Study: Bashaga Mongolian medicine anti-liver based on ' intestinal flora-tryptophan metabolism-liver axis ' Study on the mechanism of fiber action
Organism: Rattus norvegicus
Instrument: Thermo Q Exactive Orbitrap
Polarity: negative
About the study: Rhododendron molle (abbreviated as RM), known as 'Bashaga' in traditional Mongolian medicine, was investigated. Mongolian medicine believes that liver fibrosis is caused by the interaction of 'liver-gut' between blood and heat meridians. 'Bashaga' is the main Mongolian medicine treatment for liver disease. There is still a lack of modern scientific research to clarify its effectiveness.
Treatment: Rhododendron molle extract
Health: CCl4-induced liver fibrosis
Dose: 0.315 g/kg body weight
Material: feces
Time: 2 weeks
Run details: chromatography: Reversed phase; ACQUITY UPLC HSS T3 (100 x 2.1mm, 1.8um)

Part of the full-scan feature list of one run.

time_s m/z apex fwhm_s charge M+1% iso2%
711 615.494 1.5e5 11 - - -
711 455.353 1.4e5 11 - - -
711 524.357 1.1e5 9 - - -
711 146.971 1.0e5 13 - - -
711 194.905 1.0e5 11 - - -
711 691.386 7.8e4 15 - - -
711 262.950 7.7e4 9 - - -
711 652.441 7.2e4 11 - - -
711 602.445 6.5e4 15 - - -
711 213.996 5.8e4 15 - - -
713 625.192 5.4e5 8 1 56 -
713 525.267 4.8e5 8 - - -
713 573.452 1.8e5 24 1 59 -
713 439.215 1.3e5 6 - - -
713 762.535 1.2e5 15 - - -
713 593.477 1.1e5 15 - - -
713 134.864 1.0e5 30 - - -
713 167.931 1.0e5 11 - - -
713 590.449 8.3e4 30 - - -
713 180.999 8.1e4 17 - - -
713 147.969 6.5e4 15 - - -
713 147.013 6.4e4 11 - - -
715 137.009 2.9e5 56 - - -
715 115.916 2.3e5 13 - - -
715 115.925 1.2e5 58 - - -
715 115.953 1.1e5 13 - - -
715 159.886 8.8e4 15 - - -
715 202.928 8.7e4 21 - - -
715 153.004 5.9e4 15 - - -
715 116.034 5.2e4 13 - - -
715 102.936 5.0e4 30 - - -
717 160.024 3.5e5 21 - - -
717 117.924 3.4e5 73 - - -
717 115.915 2.7e5 21 - - -
717 521.257 2.6e5 11 1 28 -
717 525.325 2.4e5 15 1 35 -
717 129.018 2.4e5 24 - - -
717 356.047 2.3e5 13 - - -
717 182.918 1.9e5 13 - - -
717 631.525 1.6e5 13 1 46 -
